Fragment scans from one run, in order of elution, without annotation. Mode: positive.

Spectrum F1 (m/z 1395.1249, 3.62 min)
<moz>168.0667 185.0912 205.1194 213.0837 258.1404 308.1602 326.1722 343.1900 414.2049 444.1832 454.2286 527.2006 543.2334 569.2567 630.2513 651.2947 656.2615 669.3145 727.3029 826.3616 913.3834 1030.4675 1031.4691 1158.5277 1207.4783 1242.9971 1243.5197 1244.0223 1244.5280 1284.0173 1292.5721 1293.0842 1386.1196 1386.6000 1387.1071 1395.1080</moz>
<int>0.193 0.183 0.240 0.284 0.201 0.197 0.385 0.251 0.251 0.184 0.521 0.311 0.230 0.183 0.239 0.203 0.340 0.230 0.231 0.362 0.259 0.566 0.322 0.306 0.268 0.186 0.217 0.190 0.188 0.298 0.293 0.286 0.226 0.206 0.190 1.000</int>

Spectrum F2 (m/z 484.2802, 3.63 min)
<moz>110.0705 115.0847 120.0818 129.1017 130.1075 139.0502 141.1057 167.0432 170.0553 171.1099 184.0709 195.0368 199.1066 200.1366 201.0980 201.1210 203.1371 209.0922 212.0643 212.1056 226.1545 227.1591 228.1331 229.0918 230.0866 238.1158 263.0906 297.1524 297.1878 307.1429 311.1681 331.2329 342.1772 386.2036 428.2827 429.2868</moz>
<int>0.265 0.183 0.198 0.490 0.222 0.205 0.229 0.374 0.347 0.240 0.874 0.421 0.275 0.317 0.213 0.408 0.205 0.226 0.643 0.149 0.911 0.149 0.298 1.000 0.220 0.217 0.208 0.220 0.280 0.162 0.155 0.254 0.234 0.159 0.382 0.158</int>

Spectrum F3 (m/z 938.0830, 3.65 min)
<moz>132.1033 159.1118 173.1266 185.0926 187.0710 187.1047 205.1182 213.0861 219.1322 220.1348 231.0944 245.0768 258.1077 326.1687 373.1393 413.1666 509.1857 510.1776 528.1874 545.2219 656.2524 710.2742 727.2917 746.8282 755.8393 756.3254 820.3662 820.8623 827.3538 832.0223 832.7017 875.8659 884.3843 884.8813 885.3881 885.8916</moz>
<int>0.165 0.140 0.473 0.139 0.156 0.163 0.303 0.263 1.000 0.231 0.156 0.133 0.110 0.195 0.108 0.185 0.131 0.118 0.256 0.140 0.248 0.114 0.117 0.110 0.123 0.121 0.136 0.139 0.113 0.157 0.120 0.110 0.241 0.283 0.236 0.113</int>

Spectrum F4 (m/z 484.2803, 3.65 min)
<moz>110.0709 115.0850 129.1019 130.1024 142.0620 155.1154 156.0769 159.1140 167.0457 170.0545 171.1136 181.0960 184.0703 195.0373 199.1075 201.0955 211.0817 211.1414 212.0670 226.1541 227.1611 228.1309 229.0914 230.0943 237.1308 238.1184 280.1301 297.1925 315.1959 325.1527 327.1987 331.2297 337.1887 342.1730 428.2859 429.2887</moz>
<int>0.206 0.213 0.879 0.193 0.532 0.150 0.218 0.149 0.345 0.178 0.491 0.229 0.920 0.530 0.205 0.359 0.165 0.148 0.895 0.837 0.200 0.234 1.000 0.206 0.158 0.264 0.217 0.487 0.146 0.162 0.279 0.235 0.160 0.247 0.693 0.251</int>

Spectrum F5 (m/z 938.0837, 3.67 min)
<moz>132.1019 173.1277 185.0913 187.1069 201.1259 205.1157 213.0863 216.1002 219.1327 220.1384 227.0691 231.0938 244.0952 284.1247 302.1342 318.2026 326.1633 413.1691 454.2280 482.2129 528.1916 541.2255 656.2517 682.8034 687.3497 727.2896 747.8394 755.8474 821.3773 829.3648 833.0130 875.8859 884.3785 884.8943 885.8854 898.7303</moz>
<int>0.138 0.265 0.299 0.401 0.151 0.142 0.217 0.120 1.000 0.105 0.103 0.104 0.100 0.189 0.115 0.126 0.129 0.134 0.123 0.119 0.113 0.100 0.160 0.129 0.101 0.131 0.100 0.137 0.115 0.101 0.171 0.096 0.271 0.461 0.112 0.116</int>

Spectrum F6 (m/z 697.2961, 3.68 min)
<moz>115.0881 120.0821 129.1019 130.0574 136.0742 155.0757 159.1100 174.0568 185.1019 205.1208 220.1292 230.1463 245.1218 251.1237 289.0831 300.1674 309.1268 409.2177 410.2296 425.3323 455.7338 490.2269 503.7657 546.5463 551.5501 561.1499 564.5873 570.7374 610.4894 621.6335 623.0368 653.8575 655.2756 679.2802 693.8192 697.2985</moz>
<int>0.102 0.292 0.140 0.128 0.094 0.119 0.094 0.136 0.098 0.126 0.102 0.127 0.157 0.093 0.199 0.096 0.096 0.100 0.089 0.096 0.093 0.092 0.102 0.092 0.094 0.089 0.093 0.092 0.092 0.089 0.105 0.092 0.093 0.102 0.193 1.000</int>

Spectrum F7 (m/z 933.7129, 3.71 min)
<moz>101.0696 159.1102 172.1106 183.1486 185.0927 187.1095 200.1038 205.1160 206.1167 213.0857 214.0927 216.0976 219.1344 241.0792 244.0941 284.1254 315.1244 326.1698 327.1687 353.1802 355.1316 413.1582 463.2281 528.1983 568.2603 656.2500 745.3182 756.2792 761.3229 832.3591 866.3550 872.3790 872.8989 891.7331 899.0164 913.3732</moz>
<int>0.192 0.441 0.174 0.220 0.449 0.331 0.182 1.000 0.224 0.441 0.182 0.331 0.365 0.230 0.281 0.216 0.204 0.206 0.259 0.192 0.206 0.220 0.265 0.471 0.301 0.441 0.196 0.180 0.180 0.190 0.200 0.194 0.176 0.186 0.180 0.204</int>

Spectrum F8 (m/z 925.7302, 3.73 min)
<moz>118.0861 155.0802 159.1132 183.1467 185.0930 187.1068 198.0841 205.1173 206.1233 213.0876 245.0723 284.1289 297.1239 326.1676 327.1310 343.1882 413.1633 454.2322 459.1814 528.1932 545.2143 557.2213 649.3307 656.2524 669.3144 670.7816 671.2767 705.2728 709.2688 727.2896 728.2985 735.2939 736.2901 800.3238 896.3560 913.3924</moz>
<int>0.174 0.110 0.252 0.105 0.131 0.260 0.118 1.000 0.171 0.162 0.155 0.134 0.105 0.120 0.113 0.109 0.255 0.137 0.111 0.202 0.135 0.104 0.105 0.206 0.132 0.144 0.147 0.145 0.105 0.225 0.122 0.105 0.136 0.130 0.107 0.214</int>

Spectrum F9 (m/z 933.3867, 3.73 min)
<moz>143.1152 159.1136 183.1458 185.0926 186.0959 187.1079 205.1171 209.0484 211.1442 213.0860 214.0905 215.0995 219.1313 326.1708 339.1966 360.1410 375.2104 413.1542 414.1836 426.1616 454.2241 525.2069 535.1326 656.2482 669.2996 727.2898 728.2659 735.3057 808.8224 823.6775 826.3624 830.0092 831.9963 834.9648 865.6579 889.0369</moz>
<int>0.222 0.463 0.414 0.369 0.323 0.586 1.000 0.212 0.239 0.894 0.234 0.271 0.229 0.549 0.244 0.254 0.271 0.273 0.303 0.217 0.409 0.232 0.249 0.259 0.325 0.365 0.234 0.214 0.232 0.236 0.308 0.325 0.291 0.266 0.298 0.259</int>

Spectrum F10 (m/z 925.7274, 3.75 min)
<moz>118.0854 187.1051 195.0722 198.0870 205.1172 213.0866 226.1171 244.0866 259.0817 259.1132 304.1827 343.1316 413.1615 438.2012 454.2247 528.1856 561.1940 563.2382 607.3656 622.0131 656.2338 657.2563 662.2599 669.3183 670.7860 679.7888 680.2688 727.3002 728.2814 735.3019 744.3186 800.3216 810.8046 826.3669 913.3695 914.3866</moz>
<int>0.234 0.387 0.162 0.218 1.000 0.310 0.179 0.146 0.169 0.162 0.194 0.156 0.243 0.168 0.198 0.166 0.140 0.251 0.159 0.215 0.232 0.143 0.157 0.185 0.246 0.313 0.159 0.316 0.197 0.143 0.144 0.174 0.168 0.276 0.272 0.193</int>

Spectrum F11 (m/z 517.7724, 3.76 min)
<moz>103.0618 110.0701 120.0803 127.0850 129.1022 136.0748 152.0814 155.0819 156.0739 159.0786 169.1334 171.0716 173.1286 180.0781 181.0944 185.1259 198.1166 201.1189 211.1422 216.1007 217.0817 226.1147 226.1576 231.1005 234.1134 254.1482 267.1014 294.1572 351.1761 353.1876 380.2193 389.1385 413.1964 420.1720 504.9443 515.2521</moz>
<int>0.164 0.151 0.233 0.385 0.343 0.176 0.198 1.000 0.164 0.215 0.215 0.184 0.288 0.192 0.209 0.194 0.159 0.172 0.213 0.237 0.182 0.166 0.174 0.153 0.178 0.256 0.203 0.192 0.149 0.147 0.155 0.149 0.178 0.166 0.155 0.178</int>

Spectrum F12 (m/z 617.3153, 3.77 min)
<moz>120.0815 125.9902 129.1007 131.0804 159.0789 169.0954 172.0913 175.0947 185.0838 186.1185 199.0702 203.1012 217.0786 244.1354 257.1293 349.1565 355.1609 388.1505 404.2123 411.1742 415.9747 428.2018 455.9897 458.2266 460.4660 468.2112 472.2258 475.9950 477.9861 501.2505 505.5895 518.2219 540.0054 542.2924 558.0145 598.3207</moz>
<int>0.331 0.377 0.423 0.267 0.248 0.294 0.245 0.255 0.353 0.380 0.301 0.331 0.288 0.411 0.258 0.325 0.301 0.288 0.239 0.242 0.426 0.255 0.242 0.236 0.258 0.294 0.282 0.417 0.883 0.362 0.255 0.239 1.000 0.319 0.239 0.264</int>

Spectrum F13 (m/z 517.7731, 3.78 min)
<moz>110.0713 120.0799 127.0837 129.0992 136.0756 155.0808 157.1304 159.0847 166.0577 169.1285 170.0611 173.1268 175.1146 187.1034 189.0779 197.0983 201.1227 226.0893 226.1567 227.1005 271.0615 294.1569 311.1445 312.1392 317.6631 335.1564 354.1718 366.1767 373.2216 408.1793 413.2161 435.1970 461.2022 472.2659 480.9754 513.7714</moz>
<int>0.268 0.234 0.308 0.307 0.190 1.000 0.123 0.151 0.138 0.226 0.127 0.197 0.138 0.145 0.127 0.131 0.125 0.146 0.230 0.125 0.130 0.134 0.167 0.127 0.132 0.127 0.135 0.145 0.142 0.125 0.132 0.188 0.137 0.132 0.145 0.181</int>

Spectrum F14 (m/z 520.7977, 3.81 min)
<moz>101.0742 110.0718 120.0764 127.0858 129.0996 136.0753 137.0755 141.0661 155.0815 166.0578 169.1319 173.1264 187.1390 195.0820 197.1269 201.1148 203.1230 215.1364 217.0823 226.1180 227.0690 244.1284 252.1384 253.1588 254.1513 283.0997 318.1541 330.1685 385.1950 385.2045 394.7177 395.1897 413.1996 429.2350 481.2101 499.3040</moz>
<int>0.188 0.234 0.325 0.861 0.329 0.196 0.178 0.242 1.000 0.212 0.331 0.287 0.172 0.208 0.283 0.192 0.184 0.216 0.244 0.230 0.198 0.230 0.218 0.172 0.204 0.242 0.174 0.242 0.186 0.176 0.188 0.196 0.263 0.265 0.178 0.174</int>

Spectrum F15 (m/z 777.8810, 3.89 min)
<moz>112.0497 129.0996 133.0578 143.1187 171.1109 173.0955 181.0563 183.1383 189.0847 201.0881 201.1131 212.1359 215.1018 217.0766 227.0652 228.0681 241.0845 244.0909 245.0772 258.1028 262.0995 272.1241 274.1042 286.1026 286.1375 288.1136 316.1134 317.1095 330.1220 387.1479 388.1540 484.1761 486.2197 561.2420 648.3423 733.3265</moz>
<int>0.130 0.210 0.365 0.204 0.117 0.146 0.119 0.121 0.182 0.120 0.123 0.156 0.160 0.186 0.727 0.151 0.124 0.402 0.426 0.158 0.125 0.117 0.117 0.256 0.131 0.411 1.000 0.353 0.131 0.755 0.165 0.151 0.148 0.129 0.134 0.166</int>

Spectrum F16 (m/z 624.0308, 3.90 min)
<moz>477.9874 540.0047 558.0159 622.0287</moz>
<int>0.039 0.125 0.049 1.000</int>

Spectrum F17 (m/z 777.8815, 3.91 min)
<moz>102.0552 129.1038 133.0602 143.1169 159.0742 161.0881 171.1096 173.0927 187.0688 201.0877 215.1041 215.1344 217.0798 227.0652 228.0704 244.0922 245.0757 258.1052 259.0955 286.1089 288.1175 312.1197 315.1236 316.1116 317.1102 355.1262 369.1446 370.1421 373.1370 387.1490 388.1562 456.2691 465.2145 486.2126 502.1755 775.3845</moz>
<int>0.146 0.138 0.166 0.180 0.121 0.088 0.170 0.139 0.151 0.180 0.091 0.111 0.145 0.776 0.153 0.225 0.390 0.096 0.096 0.101 0.220 0.103 0.106 1.000 0.273 0.109 0.094 0.094 0.125 0.342 0.124 0.103 0.087 0.113 0.158 0.129</int>

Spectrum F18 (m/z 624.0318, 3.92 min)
<moz>393.9703 477.9874 540.0061 558.0159 622.0284</moz>
<int>0.036 0.056 0.129 0.049 1.000</int>

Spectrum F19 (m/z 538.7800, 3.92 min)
<moz>129.1035 147.1166 155.0791 171.0730 184.1038 187.1494 191.0818 193.0871 197.1234 197.1570 201.0871 209.0916 213.0877 216.1357 226.1167 240.1313 243.1331 250.1096 251.1457 260.1966 294.1368 311.2174 312.1239 325.1470 335.1713 341.1855 347.1730 351.1561 358.1496 388.2244 391.1853 394.1841 401.1652 408.2221 472.2140 503.7477</moz>
<int>1.000 0.294 0.198 0.168 0.164 0.205 0.180 0.177 0.332 0.164 0.274 0.214 0.182 0.232 0.249 0.270 0.200 0.169 0.169 0.160 0.193 0.157 0.160 0.187 0.164 0.157 0.164 0.202 0.216 0.193 0.191 0.209 0.166 0.175 0.168 0.164</int>

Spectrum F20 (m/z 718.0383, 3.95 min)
<moz>104.0633 129.1021 136.0732 200.1049 201.1229 213.0851 216.0903 226.1241 230.1516 240.1323 245.1310 305.1609 337.1523 368.1887 387.1937 407.1948 444.2588 456.2095 462.4241 468.5471 494.1497 508.1750 524.1597 546.9136 579.8210 591.6990 597.3037 603.4160 618.2407 622.0072 629.2983 653.9691 655.7211 711.7092 712.5536 716.3859</moz>
<int>0.177 1.000 0.250 0.233 0.179 0.289 0.257 0.399 0.179 0.260 0.235 0.181 0.233 0.211 0.221 0.179 0.201 0.181 0.181 0.174 0.194 0.189 0.203 0.174 0.184 0.186 0.189 0.211 0.206 0.235 0.223 0.206 0.186 0.203 0.211 0.174</int>

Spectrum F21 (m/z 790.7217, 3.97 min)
<moz>156.0762 173.0891 187.1071 187.1443 188.1501 189.0845 207.1006 215.1379 217.0817 230.1099 231.1696 244.1179 258.1062 284.1270 316.1118 316.1499 377.1632 451.7163 464.1808 470.2374 477.2288 483.4400 487.2611 492.2547 497.2586 499.2819 551.2834 585.3029 607.3068 619.3032 626.3312 633.2636 659.3292 685.3419 735.3695 753.3797</moz>
<int>0.232 0.373 0.382 1.000 0.245 0.411 0.215 0.256 0.354 0.232 0.360 0.322 0.264 0.305 0.463 0.240 0.267 0.300 0.319 0.259 0.245 0.221 0.354 0.264 0.305 0.251 0.335 0.335 0.319 0.264 0.226 0.215 0.232 0.248 0.232 0.281</int>

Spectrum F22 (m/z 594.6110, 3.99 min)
<moz>104.0551 115.0825 129.0999 136.0717 155.0417 169.1322 173.1304 187.1084 199.1008 201.0915 201.1254 202.1306 203.1400 209.0974 213.0838 225.0986 227.0615 229.1098 230.1231 240.1329 243.1065 244.1296 253.1366 283.1800 320.1529 325.1780 354.1682 356.1561 372.6857 377.1404 407.5001 418.2324 451.2538 483.6720 502.2185 510.2808</moz>
<int>0.241 0.210 1.000 0.351 0.165 0.243 0.217 0.174 0.206 0.239 0.236 0.161 0.239 0.184 0.217 0.208 0.176 0.221 0.184 0.349 0.189 0.271 0.174 0.236 0.158 0.230 0.189 0.202 0.180 0.219 0.180 0.206 0.171 0.169 0.184 0.182</int>

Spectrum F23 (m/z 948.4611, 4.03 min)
<moz>133.0580 141.0962 143.1163 171.1068 227.0648 229.1519 240.1322 245.0750 246.0744 258.1045 259.1010 286.1371 288.1178 301.1521 316.1123 317.1150 387.1487 387.2053 388.1518 405.1610 426.1902 477.2808 486.2206 502.2057 520.1788 539.2757 555.2735 643.3448 730.6446 800.2473 816.4492 818.8771 823.2172 824.0908 844.7698 948.4657</moz>
<int>0.145 0.119 0.354 0.263 0.216 0.170 0.167 0.343 0.163 0.142 0.172 0.142 0.338 0.423 1.000 0.139 0.744 0.147 0.175 0.160 0.160 0.154 0.410 0.129 0.149 0.136 0.158 0.131 0.121 0.131 0.118 0.121 0.124 0.118 0.126 0.322</int>

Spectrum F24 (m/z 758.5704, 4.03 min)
<moz>112.0377 129.1013 133.0614 134.0637 143.1153 144.0627 169.0954 171.0743 171.1106 187.0703 189.0839 199.0731 215.0989 217.0804 227.0650 228.0675 245.0738 258.1051 268.0970 270.1029 284.1223 286.1054 288.1180 301.1499 304.1095 316.1119 317.1139 355.1274 357.1771 387.1483 388.1482 468.2059 487.2240 502.1721 683.3003 734.3301</moz>
<int>0.162 0.275 0.398 0.126 0.404 0.211 0.263 0.120 0.258 0.540 0.213 0.162 0.124 0.157 0.710 0.166 0.304 0.390 0.132 0.104 0.153 0.164 0.279 0.408 0.123 1.000 0.136 0.166 0.108 0.480 0.152 0.120 0.108 0.099 0.143 0.102</int>

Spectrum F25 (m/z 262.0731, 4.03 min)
<moz>46.9350 61.0427 97.9729 100.0214 104.0409 105.0074 109.0739 112.0212 113.0631 114.0026 114.0217 128.0532 130.0330 130.9973 131.0167 131.9858 132.0120 132.0499 132.9043 143.0890 148.9714 150.0446 157.0430 157.9044 167.0105 170.0800 170.1077 171.0802 172.0844 174.0571 175.0347 181.9765 202.0444 208.1171 216.0694 217.0706</moz>
<int>0.057 0.053 0.057 0.065 0.056 0.069 0.055 0.054 0.057 0.079 0.056 0.064 0.088 0.069 0.065 0.057 0.108 0.060 0.058 0.054 0.064 0.056 0.062 0.055 0.057 1.000 0.058 0.113 0.085 0.090 0.062 0.061 0.101 0.056 0.076 0.061</int>

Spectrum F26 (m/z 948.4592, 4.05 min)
<moz>129.1018 143.1145 159.0759 171.1190 189.0934 199.1179 204.0910 217.0818 227.0660 245.0755 258.1085 258.1429 286.1007 288.1158 301.1472 316.1128 317.1112 341.1476 357.1670 360.1483 364.1478 385.1758 387.1505 388.1519 389.1661 469.2159 472.2093 486.2165 487.2130 596.7394 700.3303 700.3741 815.3871 843.4977 928.9762 948.4709</moz>
<int>0.078 0.079 0.120 0.113 0.066 0.070 0.090 0.078 0.424 0.219 0.142 0.086 0.099 0.351 0.157 1.000 0.116 0.079 0.066 0.076 0.075 0.068 0.452 0.156 0.078 0.080 0.073 0.134 0.068 0.068 0.074 0.068 0.071 0.068 0.090 0.111</int>

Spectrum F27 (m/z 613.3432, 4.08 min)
<moz>104.0531 118.0859 129.1013 136.0788 143.1164 155.0797 156.0744 167.0807 167.1122 183.0739 183.1140 189.1268 195.0694 195.1107 200.1360 212.1016 213.0958 227.0968 229.1232 239.1588 242.1807 243.1365 247.1373 281.1674 310.1042 319.0748 353.2196 415.1924 427.2118 442.2413 453.2359 455.2512 470.2992 539.3210 585.3209 611.3670</moz>
<int>0.299 0.388 1.000 0.289 0.262 0.368 0.358 0.210 0.232 0.415 0.264 0.415 0.222 0.309 0.274 0.669 0.306 0.237 0.237 0.242 0.333 0.235 0.286 0.227 0.207 0.244 0.215 0.244 0.210 0.259 0.242 0.267 0.373 0.217 0.839 0.217</int>

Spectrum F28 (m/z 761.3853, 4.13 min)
<moz>129.1010 133.0604 143.0838 143.1166 144.1248 159.0755 169.0945 171.1139 187.0687 187.1059 189.0844 197.1298 199.0689 215.1021 217.0788 227.0634 228.0668 229.1217 230.1490 240.1281 245.0749 258.1074 286.1016 286.1359 288.1185 301.1466 304.1134 316.1126 317.1133 369.1404 387.1480 388.1580 502.1760 520.1819 687.4107 700.3389</moz>
<int>0.244 0.181 0.112 0.253 0.084 0.183 0.099 0.144 0.182 0.094 0.179 0.098 0.122 0.102 0.184 0.700 0.158 0.081 0.103 0.136 0.381 0.200 0.160 0.090 0.241 0.123 0.085 1.000 0.083 0.090 0.350 0.085 0.130 0.092 0.081 0.083</int>

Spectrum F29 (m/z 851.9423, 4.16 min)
<moz>127.0507 151.0385 159.1116 165.0513 186.0819 187.1067 199.1055 207.1163 212.1027 258.1420 278.1255 279.1325 280.1357 316.1112 365.2312 390.1730 393.1677 398.1572 401.2767 434.2275 443.2149 447.6800 528.1803 545.4299 554.2922 555.2391 570.3093 570.3425 671.9763 706.7011 723.9198 727.4026 759.6821 782.0547 805.6785 829.4589</moz>
<int>0.106 0.120 0.147 0.106 0.115 0.171 0.145 0.114 0.101 0.115 0.106 1.000 0.259 0.112 0.101 0.136 0.156 0.161 0.101 0.107 0.137 0.114 0.109 0.122 0.107 0.118 0.103 0.120 0.118 0.112 0.117 0.141 0.104 0.112 0.106 0.114</int>

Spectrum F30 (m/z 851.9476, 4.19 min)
<moz>159.1105 172.1080 182.0815 187.1080 229.1171 245.0764 271.8911 279.1320 280.1294 284.0581 299.7802 314.0183 393.2006 394.1839 447.2968 467.2857 505.1465 535.2496 561.1636 589.8142 610.2235 616.0632 661.7740 662.3449 674.0669 709.3688 712.8781 722.8170 765.0007 767.9982 770.3164 794.4617 794.7956 795.4037 827.3679 848.7772</moz>
<int>0.108 0.105 0.183 0.277 0.111 0.184 0.115 1.000 0.195 0.103 0.103 0.103 0.108 0.150 0.115 0.106 0.105 0.144 0.126 0.117 0.136 0.111 0.106 0.109 0.132 0.106 0.106 0.111 0.115 0.103 0.136 0.127 0.109 0.129 0.106 0.105</int>

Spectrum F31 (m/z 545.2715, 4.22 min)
<moz>110.0694 112.0854 120.0812 129.1012 132.1002 152.0823 157.1413 170.1210 173.1265 185.0896 193.0957 199.0673 200.1133 201.1212 203.1371 209.0311 212.1184 215.1333 225.1222 240.1332 243.1285 247.0759 248.1394 257.1409 259.9677 303.1430 304.1494 338.1213 358.1004 362.1832 370.1578 380.1903 410.2042 438.8971 439.8065 545.2666</moz>
<int>1.000 0.152 0.382 0.188 0.209 0.127 0.145 0.122 0.178 0.120 0.129 0.145 0.132 0.188 0.153 0.122 0.139 0.150 0.171 0.132 0.225 0.162 0.129 0.171 0.127 0.486 0.263 0.131 0.131 0.179 0.162 0.261 0.125 0.125 0.129 0.219</int>

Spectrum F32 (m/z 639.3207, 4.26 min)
<moz>110.0710 120.0785 129.0998 130.0658 136.0756 143.1164 147.0744 169.0933 169.1322 171.0775 172.0836 172.1131 173.1266 183.1144 201.1214 207.0639 209.1385 212.1087 216.0985 217.0903 217.1387 227.1009 231.1225 235.1076 236.1101 256.1440 257.1132 259.0880 301.1468 324.1140 370.1452 400.2230 446.7285 480.2767 500.2743 602.0234</moz>
<int>0.615 0.530 0.340 0.317 0.250 0.243 0.442 0.255 0.243 0.452 0.275 0.325 0.533 0.243 0.825 0.213 0.365 0.235 0.225 0.320 0.305 0.280 0.233 1.000 0.535 0.240 0.225 0.218 0.510 0.262 0.295 0.218 0.215 0.220 0.250 0.295</int>

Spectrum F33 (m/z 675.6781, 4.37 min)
<moz>110.0714 120.0845 129.1015 130.0631 136.0745 155.0821 172.1043 173.0854 173.1304 185.0934 187.1395 199.1348 214.1338 215.1393 216.1315 223.1533 233.1473 244.1272 251.1472 326.1680 392.1964 396.2101 397.2153 402.1541 468.7021 469.3167 529.2339 535.6896 546.1923 564.0290 626.3068 634.7957 634.8381 635.2877 651.8280 662.3629</moz>
<int>1.000 0.431 0.486 0.260 0.298 0.293 0.232 0.232 0.246 0.290 0.544 0.243 0.251 0.406 0.290 0.329 0.594 0.304 0.395 0.279 0.268 0.235 0.238 0.232 0.246 0.249 0.334 0.332 0.229 0.251 0.332 0.276 0.238 0.298 0.262 0.229</int>

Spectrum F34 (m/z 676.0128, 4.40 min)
<moz>107.0547 110.0719 128.1073 129.1024 132.0990 147.0707 181.0919 183.1483 217.0877 223.1550 233.1492 235.1147 251.1483 254.1528 333.1591 339.1580 377.7032 379.1723 409.2537 426.2400 432.2350 450.6664 526.1835 529.2419 534.2261 553.2939 554.2642 560.9941 570.7705 571.8187 586.2494 614.7354 626.2981 631.9703 635.3174 636.3312</moz>
<int>0.208 0.450 0.199 0.270 0.290 0.191 0.249 0.438 0.275 1.000 0.545 0.175 0.629 0.184 0.179 0.196 0.194 0.191 0.191 0.206 0.223 0.199 0.184 0.354 0.220 0.194 0.194 0.179 0.227 0.213 0.189 0.199 0.290 0.191 0.211 0.179</int>

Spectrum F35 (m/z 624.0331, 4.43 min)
<moz>475.9917 477.9885 540.0048 558.0144 622.0291</moz>
<int>0.031 0.042 0.116 0.039 1.000</int>

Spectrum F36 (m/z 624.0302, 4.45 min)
<moz>393.9689 475.9929 477.9887 540.0051 558.0157 622.0291</moz>
<int>0.035 0.034 0.056 0.137 0.047 1.000</int>

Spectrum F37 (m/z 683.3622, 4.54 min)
<moz>101.0690 110.0701 129.0975 155.1161 156.0794 167.0896 173.1265 198.1238 201.1243 208.1097 215.1327 244.1355 247.0998 259.0941 279.1314 329.1428 339.1104 339.2387 367.1523 376.1595 381.2058 388.2206 437.1813 449.2168 449.7121 478.2687 499.2761 531.2128 540.0097 551.1902 594.6844 610.3566 617.3140 622.0297 623.0311 669.9708</moz>
<int>0.144 0.172 0.303 0.125 0.115 0.123 0.435 0.153 0.130 0.125 0.134 0.195 0.151 0.206 0.133 0.150 0.115 0.147 0.123 0.148 0.153 0.115 0.115 0.114 0.136 0.125 0.117 0.114 0.184 0.142 0.128 0.131 0.119 1.000 0.154 0.123</int>

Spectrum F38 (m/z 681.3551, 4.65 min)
<moz>120.0835 129.1018 139.0494 169.1341 201.1253 202.1230 215.1420 216.1329 226.0850 229.1611 256.1187 260.1862 262.1223 294.0328 312.1591 317.1509 338.7147 340.1997 342.1333 362.1797 366.1778 399.2208 414.2191 436.1783 474.2207 501.7600 502.7342 515.2254 546.2809 554.7891 566.2435 622.0263 623.0242 635.3074 644.0179 656.3483</moz>
<int>0.154 0.198 0.108 0.117 0.171 0.102 0.165 0.172 0.111 0.114 0.106 0.102 0.174 0.111 0.114 0.115 0.127 0.111 0.144 0.150 0.111 0.106 0.126 0.108 0.144 0.133 0.103 0.138 0.171 0.105 0.132 1.000 0.205 0.157 0.141 0.160</int>

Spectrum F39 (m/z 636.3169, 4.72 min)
<moz>98.0537 102.0576 120.0802 129.1004 136.0764 137.0851 155.0788 159.0895 168.0591 171.1069 174.9605 176.1075 195.1167 197.0592 207.1451 221.1328 226.1471 227.1320 230.1594 240.0060 253.0892 253.1272 254.1002 312.2033 326.1671 327.1320 378.2213 441.1978 455.1561 468.2114 517.3235 524.8149 534.7507 542.7747 544.6821 578.5089</moz>
<int>0.169 0.178 1.000 0.381 0.302 0.221 0.212 0.272 0.198 0.275 0.221 0.182 0.196 0.173 0.155 0.207 0.205 0.203 0.196 0.153 0.153 0.241 0.158 0.162 0.162 0.232 0.185 0.158 0.173 0.151 0.169 0.155 0.162 0.164 0.194 0.194</int>

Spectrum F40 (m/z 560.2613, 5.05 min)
<moz>129.1027 146.0106 159.1124 179.0486 199.1768 213.1486 233.1796 273.1329 335.2109 337.2582 345.1806 351.1258 413.1562 447.7471 481.2866 500.2177 504.2043 506.2253 507.2284 515.2005 518.1857 522.2303 524.2380 525.2354 526.2482 535.2151 536.2224 537.2373 538.2410 539.2401 540.2400 541.1851 554.2417 557.2497 558.2305 560.2617</moz>
<int>0.093 0.058 0.150 0.062 0.058 0.073 0.060 0.066 0.060 0.089 0.060 0.061 0.079 0.068 0.070 0.080 0.067 0.144 0.073 0.072 0.059 0.081 0.177 0.078 0.100 0.073 0.085 0.104 0.092 0.074 0.077 0.086 0.063 0.077 0.079 1.000</int>

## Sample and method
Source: Mus musculus
Acquired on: maXis
Preparation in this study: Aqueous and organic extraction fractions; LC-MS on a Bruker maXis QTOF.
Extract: aqueous
Title: Mouse dataset
MassIVE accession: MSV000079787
